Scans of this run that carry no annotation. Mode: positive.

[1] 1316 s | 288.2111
105.074: 558, 107.090: 1000, 109.060: 853, 109.102: 722, 114.948: 502, 119.090: 804, 120.085: 570, 121.068: 492, 122.093: 679, 135.077: 519

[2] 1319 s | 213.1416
105.069: 938, 120.095: 397, 120.953: 456, 122.942: 846, 123.081: 1000, 130.057: 614, 132.041: 352, 134.896: 339, 141.054: 354, 152.064: 532

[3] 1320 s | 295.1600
105.071: 660, 121.097: 696, 123.079: 1000, 130.886: 347, 131.081: 454, 134.889: 346, 136.088: 385, 136.932: 558, 137.064: 364, 143.086: 350

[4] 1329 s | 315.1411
107.083: 1000, 109.069: 603, 117.065: 568, 119.085: 650, 135.080: 714, 181.079: 645, 183.091: 578, 184.097: 910, 199.127: 936, 225.091: 600

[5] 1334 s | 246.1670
102.033: 248, 105.069: 613, 107.083: 1000, 108.051: 154, 109.064: 351, 110.068: 179, 115.056: 260, 120.955: 197, 133.108: 145, 137.050: 165

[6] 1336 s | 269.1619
100.933: 350, 105.069: 338, 107.084: 424, 109.064: 521, 111.078: 262, 115.052: 270, 116.989: 378, 121.100: 1000, 123.082: 478, 123.105: 385

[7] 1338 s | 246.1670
100.928: 567, 105.070: 493, 107.082: 1000, 109.066: 662, 122.935: 598, 123.077: 466, 128.061: 435, 144.914: 555, 149.093: 401, 155.062: 416

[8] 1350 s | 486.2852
103.055: 581, 110.057: 495, 129.101: 484, 185.133: 604, 239.174: 471, 251.179: 640, 307.248: 884, 349.884: 564, 391.150: 510, 486.284: 1000

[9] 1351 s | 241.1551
100.958: 642, 105.069: 875, 109.064: 691, 110.099: 803, 119.009: 485, 119.088: 597, 123.079: 1000, 130.074: 629, 143.069: 472, 144.079: 429

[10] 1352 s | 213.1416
100.074: 460, 114.034: 428, 115.046: 872, 131.078: 1000, 134.095: 507, 143.077: 501, 164.064: 539, 171.084: 787, 186.091: 579, 197.047: 483

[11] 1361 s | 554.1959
123.079: 758, 159.110: 408, 217.109: 513, 253.187: 438, 317.206: 426, 372.160: 1000, 438.208: 976, 439.227: 418, 453.225: 390, 482.201: 442

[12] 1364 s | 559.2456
193.038: 156, 359.135: 173, 436.198: 187, 438.213: 1000, 439.212: 280, 464.180: 404, 465.196: 211, 482.209: 304, 483.203: 439, 502.255: 743

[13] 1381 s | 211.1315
100.922: 517, 103.051: 1000, 106.074: 690, 107.083: 982, 111.981: 700, 122.094: 876, 126.040: 448, 131.931: 569, 134.894: 458, 166.068: 412

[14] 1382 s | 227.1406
100.951: 203, 105.069: 528, 107.081: 167, 108.982: 518, 118.070: 157, 119.084: 257, 123.082: 244, 129.075: 182, 130.077: 181, 144.959: 1000

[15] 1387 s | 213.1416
100.930: 597, 105.069: 451, 109.064: 1000, 109.087: 619, 120.953: 789, 123.082: 480, 131.926: 706, 155.071: 662, 168.044: 633, 169.062: 460

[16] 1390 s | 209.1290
105.064: 463, 107.084: 1000, 117.060: 399, 120.952: 409, 122.101: 462, 123.053: 316, 128.054: 468, 134.901: 402, 142.894: 326, 146.890: 345

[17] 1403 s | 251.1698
104.058: 491, 105.075: 1000, 109.065: 381, 116.997: 500, 117.064: 518, 119.081: 633, 123.078: 634, 136.931: 506, 137.053: 379, 151.102: 468

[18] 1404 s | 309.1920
101.058: 519, 109.067: 956, 121.064: 874, 123.076: 1000, 131.086: 528, 150.112: 742, 151.103: 552, 176.070: 790, 184.111: 604, 191.098: 543

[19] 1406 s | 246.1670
100.931: 375, 105.069: 348, 107.081: 1000, 109.064: 359, 117.067: 425, 118.936: 293, 119.084: 657, 141.074: 353, 144.081: 278, 147.091: 412

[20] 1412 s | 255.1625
105.069: 86, 107.085: 45, 108.985: 96, 135.080: 311, 144.961: 822, 145.036: 50, 145.963: 58, 146.962: 130, 172.955: 1000, 174.954: 181

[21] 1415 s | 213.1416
100.011: 752, 107.047: 619, 109.061: 1000, 111.079: 792, 117.068: 515, 121.066: 611, 131.042: 673, 139.071: 831, 142.035: 616, 144.074: 586

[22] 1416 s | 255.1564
105.068: 77, 107.083: 109, 108.985: 121, 119.087: 74, 135.081: 597, 144.962: 879, 146.958: 181, 172.956: 1000, 173.963: 78, 174.952: 221

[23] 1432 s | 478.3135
105.067: 983, 123.080: 807, 126.053: 795, 129.066: 962, 145.098: 850, 197.136: 1000, 199.147: 740, 223.146: 766, 227.141: 846, 269.183: 682

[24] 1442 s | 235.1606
105.058: 864, 106.079: 583, 121.084: 583, 131.044: 500, 131.079: 550, 134.055: 534, 134.891: 870, 152.901: 1000, 153.049: 621, 161.116: 653

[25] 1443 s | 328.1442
101.025: 567, 101.052: 327, 105.065: 412, 107.084: 511, 109.092: 316, 115.972: 348, 123.079: 1000, 135.072: 403, 138.093: 413, 141.072: 426

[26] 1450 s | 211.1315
102.033: 689, 103.055: 576, 105.064: 561, 106.075: 770, 107.078: 553, 115.056: 744, 121.058: 621, 122.937: 649, 123.074: 1000, 169.794: 414

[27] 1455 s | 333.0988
105.031: 543, 105.069: 603, 107.049: 491, 107.086: 1000, 115.053: 585, 119.085: 834, 128.052: 487, 133.063: 535, 188.147: 578, 244.119: 647

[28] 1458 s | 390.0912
110.979: 713, 121.104: 215, 123.058: 1000, 126.972: 672, 127.109: 285, 131.082: 270, 133.087: 331, 161.129: 236, 169.087: 379, 239.090: 241

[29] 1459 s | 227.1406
100.931: 265, 105.069: 307, 106.074: 206, 107.083: 526, 108.985: 302, 109.100: 293, 111.106: 211, 119.083: 413, 123.080: 391, 144.959: 1000

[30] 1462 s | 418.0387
102.968: 303, 104.078: 345, 123.060: 288, 126.947: 1000, 143.974: 336, 146.925: 301, 203.054: 314, 223.117: 348, 227.029: 292, 234.899: 421

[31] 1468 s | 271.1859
105.068: 866, 107.079: 516, 109.063: 728, 109.105: 624, 111.045: 1000, 111.074: 816, 117.068: 459, 121.069: 448, 121.098: 469, 172.954: 453

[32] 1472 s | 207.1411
105.064: 1000, 107.045: 695, 109.052: 632, 112.972: 422, 114.935: 487, 118.074: 551, 121.078: 501, 122.091: 403, 123.101: 777, 132.082: 524

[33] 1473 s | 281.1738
105.069: 961, 107.087: 599, 109.067: 456, 111.075: 535, 119.089: 484, 121.096: 918, 123.088: 710, 133.100: 1000, 142.067: 443, 149.035: 434

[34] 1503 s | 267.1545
105.071: 583, 108.056: 402, 108.965: 438, 109.066: 563, 117.067: 1000, 120.955: 642, 121.093: 849, 123.077: 686, 135.080: 790, 171.079: 604

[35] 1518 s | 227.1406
100.930: 539, 100.956: 367, 105.068: 435, 107.085: 199, 108.984: 294, 121.099: 244, 123.085: 325, 134.892: 226, 144.964: 1000, 199.059: 214

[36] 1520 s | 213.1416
104.057: 786, 104.958: 541, 109.064: 786, 116.056: 681, 119.088: 501, 120.083: 557, 120.955: 1000, 122.057: 778, 123.079: 629, 131.925: 549

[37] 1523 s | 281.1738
102.051: 286, 105.072: 1000, 114.033: 265, 116.062: 349, 117.951: 534, 119.079: 341, 123.086: 249, 135.077: 434, 140.979: 266, 148.034: 457

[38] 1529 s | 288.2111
105.073: 310, 107.085: 986, 109.103: 1000, 119.084: 683, 121.098: 315, 123.071: 755, 125.100: 338, 152.080: 292, 158.106: 331, 188.975: 314

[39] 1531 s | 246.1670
105.074: 359, 107.086: 646, 109.060: 1000, 115.055: 324, 123.024: 354, 123.081: 436, 135.076: 562, 144.918: 541, 147.110: 378, 150.096: 294

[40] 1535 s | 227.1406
100.118: 317, 100.934: 873, 100.976: 296, 105.069: 726, 107.081: 629, 108.985: 621, 119.092: 343, 123.077: 1000, 144.962: 922, 152.073: 304

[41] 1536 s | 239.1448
103.051: 584, 105.068: 1000, 109.965: 424, 110.095: 497, 114.977: 535, 119.081: 740, 123.077: 917, 128.058: 371, 155.112: 674, 192.069: 453

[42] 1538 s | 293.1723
105.028: 563, 105.069: 1000, 106.032: 382, 116.068: 357, 121.060: 683, 123.087: 328, 134.889: 610, 141.069: 487, 145.910: 334, 176.918: 344

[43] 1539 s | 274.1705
105.036: 792, 105.068: 396, 113.966: 255, 120.094: 284, 121.082: 348, 144.963: 650, 146.956: 430, 156.086: 296, 172.955: 1000, 174.947: 398

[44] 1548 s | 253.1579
105.027: 114, 105.070: 185, 108.985: 315, 111.041: 120, 115.053: 184, 116.999: 266, 119.084: 273, 123.079: 138, 144.958: 805, 172.956: 1000

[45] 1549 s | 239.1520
105.070: 1000, 107.085: 226, 108.049: 189, 109.055: 263, 110.096: 613, 112.968: 217, 115.049: 348, 121.057: 212, 123.088: 189, 154.132: 201

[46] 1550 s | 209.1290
101.951: 547, 104.016: 339, 104.051: 412, 105.069: 465, 130.074: 319, 143.088: 405, 147.083: 315, 152.902: 1000, 154.996: 279, 165.046: 292

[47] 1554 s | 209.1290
102.996: 1000, 105.029: 382, 105.070: 811, 108.063: 679, 117.065: 467, 120.947: 582, 124.074: 503, 133.079: 397, 135.084: 400, 167.079: 576

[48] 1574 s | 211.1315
105.026: 804, 107.090: 801, 118.927: 836, 130.066: 622, 131.927: 1000, 131.949: 620, 134.890: 693, 168.082: 614, 186.121: 679, 196.103: 978

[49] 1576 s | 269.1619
100.936: 412, 105.068: 1000, 107.083: 639, 109.069: 729, 109.099: 539, 111.042: 488, 119.086: 580, 134.890: 518, 152.899: 433, 158.972: 456

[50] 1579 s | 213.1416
100.931: 329, 104.987: 246, 105.069: 1000, 115.053: 679, 120.952: 264, 130.067: 245, 131.927: 372, 132.924: 271, 140.054: 239, 142.069: 379

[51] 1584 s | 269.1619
105.069: 1000, 107.089: 720, 109.099: 689, 111.040: 513, 111.079: 468, 119.083: 589, 120.084: 395, 131.084: 323, 134.891: 295, 186.973: 485

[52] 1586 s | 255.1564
108.982: 235, 120.951: 71, 123.080: 56, 144.960: 778, 145.961: 54, 146.955: 154, 172.956: 1000, 173.052: 45, 173.958: 84, 174.949: 207

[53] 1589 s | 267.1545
105.069: 1000, 107.080: 542, 109.067: 342, 109.105: 275, 116.991: 258, 118.919: 392, 119.089: 364, 123.084: 433, 123.114: 385, 131.085: 274

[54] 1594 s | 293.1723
105.069: 1000, 106.036: 193, 108.084: 191, 109.062: 329, 114.992: 341, 120.088: 218, 123.077: 395, 128.942: 245, 133.099: 267, 149.134: 174

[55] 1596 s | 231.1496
105.072: 576, 107.933: 705, 108.988: 689, 117.065: 613, 119.082: 651, 123.082: 796, 134.090: 748, 144.074: 776, 146.958: 1000, 201.097: 743

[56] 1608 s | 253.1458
105.071: 108, 109.098: 100, 111.042: 138, 111.077: 124, 118.925: 161, 119.090: 102, 123.080: 271, 144.960: 773, 145.023: 100, 172.954: 1000

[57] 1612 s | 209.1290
101.975: 521, 102.995: 660, 103.962: 652, 105.031: 384, 109.060: 1000, 109.099: 615, 115.054: 401, 127.055: 452, 153.059: 400, 172.971: 698

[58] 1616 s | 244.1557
100.949: 438, 103.048: 469, 105.069: 621, 109.062: 1000, 119.079: 456, 123.076: 647, 123.111: 635, 127.070: 424, 135.076: 441, 138.961: 431

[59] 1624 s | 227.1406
100.931: 391, 100.956: 402, 102.980: 181, 105.067: 422, 107.084: 348, 108.982: 371, 122.936: 150, 123.080: 462, 123.111: 134, 144.957: 1000

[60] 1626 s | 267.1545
101.949: 508, 103.060: 444, 105.071: 1000, 107.082: 554, 111.042: 420, 122.095: 420, 123.079: 747, 133.099: 542, 152.901: 546, 178.068: 418

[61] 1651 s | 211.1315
105.065: 787, 106.028: 339, 110.986: 382, 123.087: 326, 128.067: 617, 131.929: 587, 134.891: 1000, 138.095: 383, 148.122: 344, 152.983: 449

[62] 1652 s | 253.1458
103.050: 128, 105.073: 234, 107.080: 130, 108.980: 99, 109.063: 201, 111.043: 141, 116.993: 116, 120.088: 106, 144.960: 957, 172.957: 1000

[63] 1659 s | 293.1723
105.074: 974, 107.081: 426, 109.071: 542, 111.082: 528, 123.075: 817, 123.111: 414, 130.914: 521, 150.919: 540, 152.903: 1000, 174.961: 512

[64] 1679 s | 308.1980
107.088: 276, 109.064: 307, 110.102: 333, 113.064: 350, 117.071: 510, 121.063: 308, 124.084: 425, 136.930: 343, 163.003: 301, 196.135: 1000

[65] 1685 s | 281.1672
105.070: 1000, 107.083: 462, 110.104: 606, 119.085: 848, 123.086: 524, 131.080: 399, 144.086: 403, 145.097: 641, 158.103: 612, 190.995: 435

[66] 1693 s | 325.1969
105.070: 754, 115.054: 578, 123.088: 632, 125.091: 694, 137.101: 838, 149.098: 583, 169.094: 1000, 177.084: 637, 211.110: 888, 241.899: 590

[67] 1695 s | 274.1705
105.030: 450, 105.069: 1000, 109.107: 380, 121.101: 588, 137.087: 432, 144.957: 928, 148.909: 570, 172.951: 528, 174.952: 476, 181.869: 390

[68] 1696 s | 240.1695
110.097: 1000, 118.924: 132, 120.077: 128, 133.067: 238, 135.078: 160, 141.064: 123, 143.081: 159, 155.116: 180, 177.061: 150, 195.152: 245

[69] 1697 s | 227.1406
100.933: 1000, 100.952: 722, 103.053: 393, 105.069: 780, 107.088: 563, 108.981: 307, 110.038: 240, 121.026: 318, 123.080: 305, 144.960: 252

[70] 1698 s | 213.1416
103.050: 1000, 109.062: 865, 109.097: 754, 110.067: 594, 110.987: 912, 113.046: 773, 123.074: 673, 126.990: 527, 131.937: 567, 168.071: 552

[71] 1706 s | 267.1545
105.065: 1000, 111.083: 242, 117.069: 272, 119.059: 238, 119.084: 288, 123.077: 545, 123.989: 244, 135.076: 271, 142.072: 343, 204.974: 260

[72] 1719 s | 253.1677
105.069: 392, 108.991: 157, 111.040: 236, 116.996: 126, 118.920: 139, 119.083: 128, 123.080: 434, 137.097: 122, 144.961: 1000, 172.957: 659

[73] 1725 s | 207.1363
100.037: 751, 102.990: 969, 105.075: 745, 106.064: 787, 108.079: 649, 120.057: 660, 121.078: 1000, 130.024: 753, 130.058: 605, 133.066: 575

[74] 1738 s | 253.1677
105.069: 450, 115.048: 282, 119.013: 192, 119.080: 254, 121.097: 177, 122.109: 143, 133.093: 133, 135.080: 159, 144.958: 912, 172.953: 1000

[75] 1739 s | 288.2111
100.932: 620, 105.066: 1000, 106.060: 887, 107.091: 815, 109.065: 802, 109.104: 855, 111.082: 648, 125.068: 867, 146.102: 897, 153.063: 675

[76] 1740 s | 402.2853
111.078: 1000, 124.034: 428, 125.098: 605, 137.067: 398, 144.106: 657, 149.128: 574, 167.018: 485, 181.098: 385, 221.141: 379, 273.139: 631

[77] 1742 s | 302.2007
105.069: 311, 109.063: 376, 111.077: 673, 119.083: 295, 121.098: 843, 123.080: 1000, 128.869: 273, 131.079: 253, 134.951: 297, 153.063: 509

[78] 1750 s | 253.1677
103.056: 154, 105.069: 239, 107.042: 147, 107.085: 160, 115.051: 133, 119.085: 271, 123.078: 437, 135.076: 127, 144.960: 887, 172.954: 1000

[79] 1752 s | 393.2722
106.028: 153, 111.079: 75, 118.964: 73, 123.054: 1000, 123.127: 68, 124.067: 235, 130.156: 41, 189.851: 55, 237.104: 44, 252.056: 44

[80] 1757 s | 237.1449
105.069: 920, 106.070: 392, 107.054: 358, 109.060: 395, 114.983: 416, 115.048: 396, 119.083: 586, 123.078: 1000, 135.078: 509, 176.916: 390

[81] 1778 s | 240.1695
105.067: 965, 108.041: 521, 109.094: 673, 110.096: 1000, 119.087: 554, 123.077: 500, 135.082: 502, 149.091: 524, 155.117: 548, 222.094: 380

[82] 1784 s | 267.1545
105.070: 806, 119.088: 387, 123.077: 517, 128.944: 253, 133.103: 763, 135.047: 286, 135.077: 1000, 143.084: 271, 144.086: 399, 211.073: 253

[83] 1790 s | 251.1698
105.069: 698, 107.087: 1000, 108.078: 357, 119.084: 816, 122.067: 355, 123.085: 533, 124.084: 631, 127.976: 336, 128.060: 405, 196.078: 355

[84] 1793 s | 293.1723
105.067: 400, 107.098: 360, 111.042: 379, 116.059: 357, 122.097: 549, 123.081: 1000, 134.889: 376, 135.078: 553, 152.904: 411, 219.992: 347

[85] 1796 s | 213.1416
105.067: 723, 106.061: 425, 120.952: 503, 120.989: 503, 123.084: 387, 129.067: 1000, 131.932: 841, 133.930: 875, 146.078: 416, 170.095: 527

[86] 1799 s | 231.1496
100.929: 269, 103.051: 369, 104.049: 403, 106.063: 265, 117.067: 373, 134.093: 276, 146.096: 283, 146.959: 1000, 159.096: 507, 201.098: 265

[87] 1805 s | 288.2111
100.933: 720, 105.067: 810, 106.963: 541, 107.085: 511, 108.084: 520, 109.094: 1000, 121.099: 736, 123.083: 515, 133.100: 644, 173.931: 557

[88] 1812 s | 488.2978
391.259: 164, 392.256: 147, 413.262: 657, 414.273: 156, 434.250: 407, 435.263: 162, 436.241: 294, 436.282: 199, 470.292: 513, 488.296: 1000

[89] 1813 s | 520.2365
104.107: 165, 184.072: 196, 333.128: 184, 420.198: 582, 421.196: 339, 422.220: 288, 464.182: 214, 466.203: 1000, 467.213: 226, 484.211: 163

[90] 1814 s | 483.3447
147.115: 261, 158.081: 346, 185.129: 275, 199.144: 389, 209.132: 449, 213.165: 474, 227.156: 636, 319.242: 729, 337.251: 1000, 338.253: 273

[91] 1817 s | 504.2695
404.226: 111, 406.248: 106, 422.231: 223, 424.243: 245, 436.250: 116, 450.229: 177, 468.234: 191, 486.251: 1000, 487.252: 350, 504.262: 991

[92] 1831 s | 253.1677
101.944: 223, 105.073: 211, 108.980: 244, 113.062: 184, 118.921: 176, 123.084: 225, 123.114: 210, 133.102: 262, 144.961: 989, 172.950: 1000

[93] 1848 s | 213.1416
109.067: 699, 115.050: 762, 116.995: 1000, 117.049: 560, 123.082: 781, 124.954: 587, 131.924: 625, 133.921: 579, 140.054: 573, 157.101: 614

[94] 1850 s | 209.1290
101.969: 474, 102.941: 431, 103.051: 700, 105.072: 1000, 106.030: 437, 120.982: 427, 122.059: 438, 131.080: 825, 131.895: 760, 183.059: 374

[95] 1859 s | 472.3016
115.034: 1000, 121.062: 727, 151.070: 706, 161.128: 764, 162.088: 668, 178.061: 529, 197.088: 487, 358.187: 564, 394.276: 537, 438.255: 551

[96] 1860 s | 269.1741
107.082: 731, 109.066: 908, 109.097: 1000, 111.044: 733, 121.100: 729, 123.078: 773, 135.077: 946, 143.082: 728, 152.903: 996, 170.110: 759

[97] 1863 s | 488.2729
152.084: 352, 197.092: 433, 199.152: 293, 273.210: 303, 326.169: 351, 408.261: 1000, 426.266: 549, 452.233: 542, 471.249: 402, 488.275: 292

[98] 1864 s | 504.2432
123.083: 1000, 206.098: 518, 259.160: 429, 272.888: 449, 312.148: 457, 321.132: 464, 397.291: 455, 402.147: 496, 422.198: 518, 424.215: 460

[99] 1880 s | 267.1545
105.067: 1000, 107.079: 607, 116.990: 476, 119.086: 488, 121.063: 428, 123.079: 856, 134.092: 720, 141.073: 462, 153.064: 499, 169.032: 622

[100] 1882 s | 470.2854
118.069: 660, 129.059: 966, 141.073: 743, 161.095: 894, 183.117: 569, 184.061: 542, 214.871: 809, 230.109: 785, 255.213: 755, 331.076: 1000

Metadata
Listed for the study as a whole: rat, mouse
MS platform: 6530 QTOF/MS
Preparation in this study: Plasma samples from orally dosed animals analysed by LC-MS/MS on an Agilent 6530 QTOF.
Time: 2 h
Material: plasma
Study: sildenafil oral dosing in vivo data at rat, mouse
